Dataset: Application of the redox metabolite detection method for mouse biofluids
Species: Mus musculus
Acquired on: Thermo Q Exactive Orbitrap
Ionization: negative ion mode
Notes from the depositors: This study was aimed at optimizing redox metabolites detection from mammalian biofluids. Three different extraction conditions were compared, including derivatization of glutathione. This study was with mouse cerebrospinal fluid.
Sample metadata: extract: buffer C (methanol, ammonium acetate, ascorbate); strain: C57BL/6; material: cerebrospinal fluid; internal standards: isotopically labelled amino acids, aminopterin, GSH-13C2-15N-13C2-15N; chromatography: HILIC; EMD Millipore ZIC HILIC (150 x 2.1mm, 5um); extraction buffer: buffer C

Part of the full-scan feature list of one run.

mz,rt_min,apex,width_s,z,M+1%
135.030,15.71,3.0e5,18,-,-
89.024,15.74,2.9e5,9,-,-
91.022,15.76,8.0e5,12,-,-
121.030,15.76,2.7e5,38,-,-
89.024,15.84,2.9e5,26,-,-
135.971,15.89,5.1e5,42,-,-
172.958,15.91,4.5e5,379,-,-
91.022,15.99,7.5e5,9,-,-
91.022,16.11,7.5e5,8,-,-
94.981,16.19,1.7e6,15,-,-
135.030,16.22,2.8e5,12,-,-
89.025,16.34,2.9e5,9,-,-
143.108,16.44,5.2e5,14,-,-
135.030,16.44,3.3e5,15,-,-
115.076,16.44,3.1e5,59,-,-
91.022,16.47,8.0e5,20,-,-
135.971,16.52,3.9e5,12,-,-
175.025,16.57,1.0e7,15,1,6
115.004,16.57,3.2e5,32,-,-
143.108,16.62,5.2e5,14,-,-
135.971,16.64,3.7e5,32,-,-
89.024,16.69,3.0e5,35,-,-
115.076,16.74,3.0e5,20,-,-
94.981,16.82,1.6e6,9,-,-
91.022,16.92,7.6e5,8,-,-
135.971,17.15,3.8e5,6,-,-
94.993,17.22,2.7e5,6,-,-
91.022,17.25,7.5e5,15,-,-
135.971,17.25,3.6e5,18,-,-
94.981,17.27,1.6e6,65,-,-
143.108,17.27,5.3e5,35,-,-
115.076,17.27,2.9e5,29,-,-
89.024,17.30,2.8e5,11,-,-
91.022,17.32,7.2e5,15,-,-
94.993,17.32,2.9e5,11,-,-
94.993,17.50,3.0e5,11,-,-
89.024,17.50,2.7e5,9,-,-
115.076,17.52,2.8e5,15,-,-
394.965,17.57,2.7e5,12,1,14
135.971,17.57,3.6e5,42,-,-
91.022,17.70,7.3e5,8,-,-
89.024,17.70,2.7e5,9,-,-
143.108,17.80,4.8e5,18,-,-
89.024,17.80,2.9e5,12,-,-
91.022,17.87,7.2e5,12,-,-
89.024,18.05,2.7e5,6,-,-
135.030,18.08,2.9e5,33,-,-
91.022,18.10,7.8e5,15,-,-
115.076,18.10,3.1e5,38,-,-
115.077,18.25,2.7e5,8,-,-
394.966,18.30,5.9e5,5,1,15
175.025,18.35,9.3e6,8,1,7
115.004,18.35,3.0e5,6,-,-
197.987,18.35,2.8e5,69,1,9
332.063,18.35,2.7e5,3,-,-
94.981,18.38,1.5e6,12,-,-
91.022,18.38,7.6e5,23,-,-
94.993,18.38,3.5e5,8,-,-
135.030,18.38,2.8e5,8,1,6
94.993,18.50,3.4e5,8,-,-
115.076,18.58,2.8e5,12,-,-
94.981,18.60,1.5e6,20,-,-
143.108,18.63,4.8e5,27,-,-
94.993,18.63,3.2e5,9,-,-
91.022,18.65,7.5e5,9,-,-
89.024,18.65,2.8e5,21,-,-
135.030,18.68,2.8e5,41,-,-
94.993,18.75,3.5e5,8,-,-
91.022,18.81,7.2e5,18,-,-
94.981,18.86,1.4e6,12,-,-
94.993,18.88,3.3e5,6,-,-
100.986,19.08,9.3e5,9,-,-
122.968,19.08,4.0e5,11,-,-
100.986,19.23,3.3e6,9,-,-
281.249,19.23,3.0e5,3,1,21
94.981,19.26,1.4e6,17,-,-
115.076,19.26,3.0e5,81,-,-
91.022,19.33,7.5e5,17,-,-
144.975,19.43,4.8e5,17,-,-
632.795,19.46,4.0e5,48,-,-
91.022,19.51,7.2e5,6,-,-
143.108,19.53,5.1e5,106,-,-
100.986,19.56,7.2e6,17,-,-
144.976,19.56,6.4e5,30,1,2
665.780,19.56,3.6e5,48,1,15
162.960,19.58,8.6e6,35,-,-
334.896,19.60,5.0e6,33,1,4
930.694,19.61,5.0e5,48,-,-
685.779,19.61,3.9e5,48,-,-
440.861,19.63,1.9e6,32,1,5
228.932,19.63,1.1e7,33,1,3
122.968,19.63,7.7e6,38,1,1
206.950,19.63,4.5e6,38,1,3
294.904,19.63,4.4e6,31,1,4
184.968,19.63,2.3e6,38,1,3
312.914,19.63,1.8e6,35,-,-
347.886,19.63,1.5e6,39,-,-
166.957,19.63,1.3e6,36,-,-
718.764,19.63,6.0e5,48,1,12
96.988,19.63,5.3e5,26,-,-
